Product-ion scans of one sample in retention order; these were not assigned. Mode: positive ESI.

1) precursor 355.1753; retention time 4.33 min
{"ions": {"321.168": 87, "251.019": 43, "236.136": 61, "235.130": 100, "233.153": 79, "203.134": 41, "181.086": 60, "175.111": 50, "165.090": 43, "161.098": 55, "138.103": 40, "130.125": 42, "129.074": 40, "93.072": 43}}

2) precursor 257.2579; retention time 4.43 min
{"ions": {"257.257": 65, "246.110": 15, "245.106": 14, "240.137": 15, "239.131": 28, "238.228": 18, "236.101": 42, "216.836": 13, "213.212": 16, "212.203": 45, "181.123": 13, "164.078": 20, "163.077": 100, "136.127": 15}}

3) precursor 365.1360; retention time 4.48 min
{"ions": {"365.138": 100, "363.219": 27, "305.139": 26, "279.168": 19, "217.117": 21, "177.101": 21, "157.086": 19, "157.066": 19, "131.086": 22, "125.057": 19, "123.044": 29, "115.076": 20, "101.061": 20, "85.066": 20}}

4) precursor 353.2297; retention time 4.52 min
{"ions": {"353.231": 100, "351.213": 43, "337.224": 14, "323.678": 15, "319.157": 17, "290.189": 13, "272.138": 14, "237.100": 14, "179.098": 13, "174.089": 15, "152.108": 12, "141.093": 13, "109.065": 15, "99.039": 14}}

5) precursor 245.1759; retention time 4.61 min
{"ions": {"245.178": 100, "217.117": 16, "217.096": 14, "191.140": 14, "182.171": 15, "181.182": 15, "179.011": 18, "173.115": 15, "155.117": 13, "135.119": 13, "125.112": 13, "114.101": 13, "107.084": 14, "97.071": 15}}

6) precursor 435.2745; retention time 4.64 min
{"ions": {"435.274": 100, "433.257": 19, "426.754": 12, "399.239": 15, "377.234": 13, "375.213": 11, "263.160": 12, "245.139": 14, "245.071": 12, "233.080": 19, "229.141": 11, "227.127": 26, "129.052": 12, "125.097": 14}}

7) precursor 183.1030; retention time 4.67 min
{"ions": {"183.106": 100, "170.053": 16, "165.099": 22, "159.973": 20, "154.098": 19, "143.998": 23, "141.964": 25, "137.094": 25, "125.066": 51, "118.918": 26, "110.106": 22, "109.067": 28, "96.089": 21, "85.939": 33}}

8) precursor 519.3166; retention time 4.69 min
{"ions": {"517.308": 71, "502.316": 43, "483.295": 49, "387.242": 57, "359.205": 100, "309.128": 38, "261.143": 38, "255.141": 40, "245.136": 38, "233.084": 39, "217.148": 37, "217.125": 39, "177.130": 47, "137.132": 37}}

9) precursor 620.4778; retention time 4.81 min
{"ions": {"618.357": 35, "612.871": 34, "603.351": 38, "582.295": 34, "535.313": 33, "413.233": 63, "377.288": 32, "350.914": 33, "343.300": 69, "303.150": 31, "278.195": 35, "240.235": 100, "227.131": 69, "171.102": 41}}

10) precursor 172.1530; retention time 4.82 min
{"ions": {"172.153": 100, "168.142": 31, "156.140": 24, "150.126": 18, "143.110": 31, "142.124": 83, "140.109": 17, "130.113": 15, "129.136": 17, "129.097": 16, "128.107": 49, "114.093": 29, "102.051": 14, "101.087": 15}}

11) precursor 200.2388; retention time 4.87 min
{"ions": {"200.237": 100, "179.016": 1, "155.019": 18, "154.985": 3, "140.049": 7, "137.133": 10, "135.115": 2, "130.077": 6, "115.090": 12, "111.084": 5, "109.101": 8, "101.063": 8, "97.117": 4, "96.091": 6}}

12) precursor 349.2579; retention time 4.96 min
{"ions": {"205.124": 23, "197.138": 19, "191.111": 19, "163.061": 31, "145.051": 54, "136.078": 19, "135.081": 25, "127.040": 46, "125.076": 18, "121.101": 18, "113.063": 18, "109.030": 40, "97.032": 28, "85.029": 100}}

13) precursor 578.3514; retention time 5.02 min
{"ions": {"561.371": 43, "561.324": 68, "558.322": 47, "543.314": 71, "373.219": 100, "356.217": 50, "333.214": 40, "329.172": 38, "311.125": 77, "309.187": 37, "227.131": 63, "221.139": 52, "217.087": 41, "133.103": 61}}

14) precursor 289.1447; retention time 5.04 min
{"ions": {"287.301": 78, "228.153": 46, "226.250": 47, "211.118": 45, "188.149": 46, "186.106": 48, "175.082": 45, "169.123": 45, "135.117": 50, "135.082": 56, "120.982": 47, "120.959": 100, "107.090": 55, "92.117": 54}}

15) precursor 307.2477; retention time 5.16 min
{"ions": {"291.195": 100, "289.149": 40, "287.318": 28, "251.166": 29, "201.189": 52, "193.121": 51, "189.129": 34, "187.147": 33, "186.129": 28, "157.098": 31, "151.110": 32, "149.064": 30, "125.096": 29, "95.084": 31}}

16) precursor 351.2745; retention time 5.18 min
{"ions": {"351.273": 96, "349.213": 48, "335.261": 58, "307.250": 56, "240.152": 47, "239.151": 96, "233.141": 51, "189.118": 40, "180.100": 41, "177.114": 100, "133.088": 79, "107.089": 40, "101.061": 40, "90.062": 40}}

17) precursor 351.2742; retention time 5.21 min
{"ions": {"351.272": 100, "335.224": 29, "335.178": 56, "333.258": 26, "306.202": 31, "250.150": 27, "187.127": 26, "173.131": 29, "171.117": 26, "163.078": 29, "133.092": 30, "127.085": 26, "127.041": 28, "85.027": 27}}

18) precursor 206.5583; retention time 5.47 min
{"ions": {"204.055": 27, "197.016": 32, "195.053": 16, "190.128": 19, "189.135": 24, "186.172": 20, "165.114": 18, "161.998": 22, "160.992": 17, "160.105": 18, "148.087": 19, "128.105": 17, "105.059": 25, "105.037": 100}}

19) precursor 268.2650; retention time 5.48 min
{"ions": {"268.265": 100, "250.185": 12, "249.182": 8, "233.151": 11, "211.201": 7, "211.075": 7, "209.119": 12, "183.145": 7, "173.105": 7, "153.127": 8, "138.019": 8, "125.097": 7, "109.102": 8, "99.083": 8}}

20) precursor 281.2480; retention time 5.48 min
{"ions": {"281.246": 57, "263.235": 62, "245.227": 100, "179.141": 60, "161.137": 58, "157.125": 56, "147.120": 63, "125.135": 48, "123.116": 49, "121.104": 59, "111.118": 54, "105.032": 62, "97.105": 60, "95.086": 87}}

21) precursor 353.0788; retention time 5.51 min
{"ions": {"353.082": 81, "331.196": 96, "313.180": 100, "235.130": 43, "195.178": 51, "188.062": 41, "186.169": 48, "153.128": 46, "145.100": 46, "138.922": 43, "135.117": 44, "109.105": 43, "107.053": 49, "101.061": 44}}

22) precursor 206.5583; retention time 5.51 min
{"ions": {"204.064": 29, "197.023": 40, "195.047": 100, "191.947": 44, "182.979": 32, "182.200": 36, "179.143": 38, "179.001": 72, "160.993": 59, "149.097": 84, "131.083": 34, "115.090": 38, "106.043": 34, "105.035": 84}}

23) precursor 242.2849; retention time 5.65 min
{"ions": {"242.286": 100, "225.115": 16, "223.133": 14, "207.137": 29, "195.144": 13, "147.116": 12, "145.889": 12, "139.074": 16, "123.117": 13, "121.111": 14, "101.058": 15, "99.064": 17, "95.088": 32, "83.088": 14}}

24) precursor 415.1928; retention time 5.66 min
{"ions": {"413.326": 23, "396.742": 23, "392.177": 45, "387.179": 28, "371.157": 26, "369.163": 100, "351.157": 45, "259.133": 20, "154.935": 53, "153.090": 29, "149.060": 32, "136.923": 41, "100.079": 34, "90.121": 20}}

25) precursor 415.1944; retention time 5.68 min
{"ions": {"413.219": 32, "387.175": 52, "369.164": 100, "351.151": 44, "333.135": 83, "271.201": 34, "263.236": 48, "223.127": 33, "175.145": 33, "172.940": 42, "154.937": 96, "149.060": 63, "136.921": 90, "100.076": 36}}

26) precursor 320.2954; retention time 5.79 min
{"ions": {"320.298": 80, "276.170": 32, "267.134": 43, "220.238": 31, "211.073": 48, "160.138": 30, "155.011": 29, "151.097": 34, "145.047": 29, "138.140": 31, "137.000": 100, "109.063": 29, "109.005": 29, "99.050": 29}}

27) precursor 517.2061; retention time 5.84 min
{"ions": {"307.115": 39, "265.163": 13, "245.067": 13, "217.119": 13, "194.088": 13, "193.087": 49, "177.111": 19, "166.104": 15, "150.068": 13, "149.062": 100, "148.104": 13, "133.088": 16, "113.059": 24, "99.120": 12}}

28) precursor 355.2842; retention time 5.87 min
{"ions": {"339.998": 56, "338.278": 64, "337.266": 100, "331.207": 55, "264.237": 68, "263.263": 68, "263.236": 85, "246.241": 57, "239.177": 56, "193.128": 55, "135.120": 53, "123.117": 58, "119.089": 51, "109.102": 87}}

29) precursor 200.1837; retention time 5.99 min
{"ions": {"200.180": 100, "196.172": 32, "194.833": 24, "186.109": 34, "183.159": 29, "182.161": 25, "168.135": 24, "156.178": 36, "143.122": 37, "129.099": 29, "128.107": 49, "111.082": 29, "101.061": 24, "100.076": 28}}

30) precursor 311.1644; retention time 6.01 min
{"ions": {"311.165": 64, "295.227": 33, "293.209": 34, "291.229": 19, "291.191": 69, "277.220": 18, "257.150": 19, "205.167": 32, "183.119": 19, "161.099": 42, "135.045": 100, "127.115": 18, "123.051": 20, "111.120": 17}}

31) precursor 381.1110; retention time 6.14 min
{"ions": {"381.109": 100, "360.221": 14, "359.229": 15, "344.386": 13, "336.792": 14, "322.313": 18, "291.186": 13, "279.152": 12, "217.140": 19, "197.113": 13, "163.110": 13, "159.116": 18, "103.057": 14, "98.981": 11}}

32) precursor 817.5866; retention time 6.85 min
{"ions": {"817.587": 100, "814.516": 11, "685.511": 11, "399.309": 47, "397.251": 12, "377.322": 19, "353.220": 12, "335.265": 11, "315.287": 19, "281.265": 12, "183.208": 12, "177.113": 33, "133.088": 38, "89.061": 22}}

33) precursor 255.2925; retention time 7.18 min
{"ions": {"255.291": 43, "237.277": 100, "219.262": 71, "171.181": 25, "167.181": 30, "163.186": 37, "157.163": 23, "154.166": 31, "149.169": 42, "139.146": 24, "135.152": 23, "129.121": 23, "121.130": 25, "97.125": 22}}

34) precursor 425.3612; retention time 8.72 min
{"ions": {"425.362": 100, "422.804": 3, "410.433": 6, "407.364": 6, "322.314": 6, "310.136": 3, "213.118": 3, "205.199": 5, "199.024": 3, "181.999": 3, "148.041": 3, "147.116": 3, "119.085": 4, "109.102": 4}}

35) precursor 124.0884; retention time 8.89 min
{"ions": {"124.088": 100, "79.112": 2}}

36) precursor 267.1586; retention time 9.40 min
{"ions": {"267.158": 100, "265.143": 12, "249.164": 8, "213.139": 9, "209.112": 15, "181.118": 10, "179.181": 14, "167.136": 12, "165.109": 9, "157.982": 12, "153.125": 18, "129.918": 10, "119.089": 8, "111.114": 8}}

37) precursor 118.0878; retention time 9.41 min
{"ions": {"118.088": 100, "100.038": 16}}

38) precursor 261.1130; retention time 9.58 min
{"ions": {"261.113": 100, "242.231": 6, "235.228": 7, "227.163": 7, "206.200": 7, "206.031": 7, "185.064": 6, "176.094": 7, "163.077": 7, "159.955": 7, "130.036": 10, "123.081": 7, "121.964": 6, "78.065": 6}}

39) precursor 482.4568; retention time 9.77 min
{"ions": {"480.506": 27, "465.380": 18, "452.329": 14, "437.220": 14, "357.216": 12, "337.104": 26, "261.109": 13, "203.149": 25, "202.145": 100, "184.139": 15, "127.113": 12, "123.051": 12, "95.086": 12, "76.041": 13}}

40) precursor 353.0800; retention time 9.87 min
{"ions": {"353.084": 52, "351.268": 23, "351.213": 100, "351.181": 70, "334.300": 22, "333.414": 22, "333.208": 23, "255.190": 23, "206.136": 23, "157.093": 24, "152.103": 23, "150.094": 23, "130.156": 26, "113.130": 27}}

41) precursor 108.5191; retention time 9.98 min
{"ions": {"99.015": 15, "98.014": 98, "97.015": 20, "96.009": 18, "95.012": 19, "92.006": 21, "90.946": 15, "89.009": 14, "88.006": 17, "87.005": 100, "86.008": 41, "80.940": 13, "78.000": 20, "77.941": 18}}

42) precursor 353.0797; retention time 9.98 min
{"ions": {"353.082": 100, "351.210": 55, "333.220": 28, "329.888": 22, "285.025": 28, "269.107": 26, "268.878": 21, "266.912": 38, "244.868": 26, "230.141": 44, "217.035": 21, "200.029": 27, "171.974": 24, "132.890": 22}}

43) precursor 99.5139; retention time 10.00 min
{"ions": {"98.008": 18, "97.011": 23, "96.011": 34, "91.008": 4, "90.948": 3, "90.010": 5, "89.002": 10, "88.005": 25, "87.005": 100, "82.999": 3, "80.000": 5, "78.999": 13, "78.000": 22, "74.939": 4}}

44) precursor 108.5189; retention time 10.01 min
{"ions": {"99.015": 14, "98.016": 19, "97.003": 4, "96.011": 35, "95.012": 5, "94.114": 4, "92.991": 4, "87.005": 100, "86.008": 24, "82.997": 6, "79.089": 4, "78.001": 23, "77.003": 8, "76.071": 4}}

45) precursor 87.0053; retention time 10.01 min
{"ions": {"87.004": 100, "78.000": 24, "77.003": 20}}

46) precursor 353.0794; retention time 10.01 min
{"ions": {"353.078": 100, "337.087": 28, "334.860": 28, "313.364": 29, "312.865": 25, "308.817": 25, "268.903": 28, "267.166": 24, "255.069": 26, "248.906": 24, "230.892": 36, "221.914": 29, "124.087": 29, "113.973": 26}}

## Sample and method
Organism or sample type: Homo sapiens
Acquired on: maXis
Preparation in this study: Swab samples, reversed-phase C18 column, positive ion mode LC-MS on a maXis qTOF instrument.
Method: C18 column, positive mode, maXis
Material: skin swab, chest
Title: Surferbiome Morocco
Repository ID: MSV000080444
